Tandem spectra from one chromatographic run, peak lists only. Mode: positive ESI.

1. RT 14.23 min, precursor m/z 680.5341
>50%: 353.266 | 15-50%: 115.087; 350.258; 350.760; 515.395 | <15%: 231.143; 351.261; 351.301; 352.287; 354.269; 369.310; 515.897; 516.399

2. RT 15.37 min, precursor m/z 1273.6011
>50%: 637.306 | 15-50%: 581.244; 638.309; 1273.602 | <15%: 582.247; 639.312

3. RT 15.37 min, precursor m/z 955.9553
>50%: 637.305 | 15-50%: 581.243; 638.309 | <15%: 582.247; 639.311

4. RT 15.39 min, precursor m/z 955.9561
>50%: 637.306 | 15-50%: 581.244; 638.310 | <15%: 582.247; 639.312

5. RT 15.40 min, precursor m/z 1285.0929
>50%: 637.307; 659.289 | 15-50%: 638.311; 660.293; 1273.603; 1274.608; 1285.096 | <15%: 581.245; 639.315; 654.331; 966.447; 966.950; 967.451; 1275.611

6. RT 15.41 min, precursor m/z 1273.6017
>50%: 637.307 | 15-50%: 581.244; 638.310; 1273.604 | <15%: 582.248; 639.313

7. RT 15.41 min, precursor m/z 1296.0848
>50%: 659.288 | 15-50%: 660.292; 977.436; 977.938; 1296.087 | <15%: 637.306; 638.310; 659.787; 661.294; 974.953; 975.459; 978.440; 978.942; 1293.091; 1293.602; 1294.104

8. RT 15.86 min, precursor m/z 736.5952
>50%: 381.297 | 15-50%: 378.288; 382.300 | <15%: 378.790; 557.441; 557.943; 558.445; 563.503; 564.506

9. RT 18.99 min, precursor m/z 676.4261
>50%: 676.424 | <15%: 535.469

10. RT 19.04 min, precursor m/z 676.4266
>50%: 676.424 | <15%: 535.470

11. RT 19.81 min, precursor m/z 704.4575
>50%: 704.455 | 15-50%: 561.485; 563.503 | <15%: 83.086; 95.086; 562.489

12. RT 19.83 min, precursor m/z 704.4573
>50%: 704.454 | 15-50%: 561.485 | <15%: 109.101; 562.491; 563.501

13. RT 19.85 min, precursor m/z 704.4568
>50%: 704.455 | <15%: 561.488; 562.490; 563.502

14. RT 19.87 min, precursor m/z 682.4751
>50%: 119.085 | <15%: 115.087; 120.089; 133.064; 682.476

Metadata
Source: Burkholderia
Instrument: impact
Sample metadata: medium: LB; extract: ethyl acetate; time: 48 h
Dataset: Burkholderia trimethoprim LB
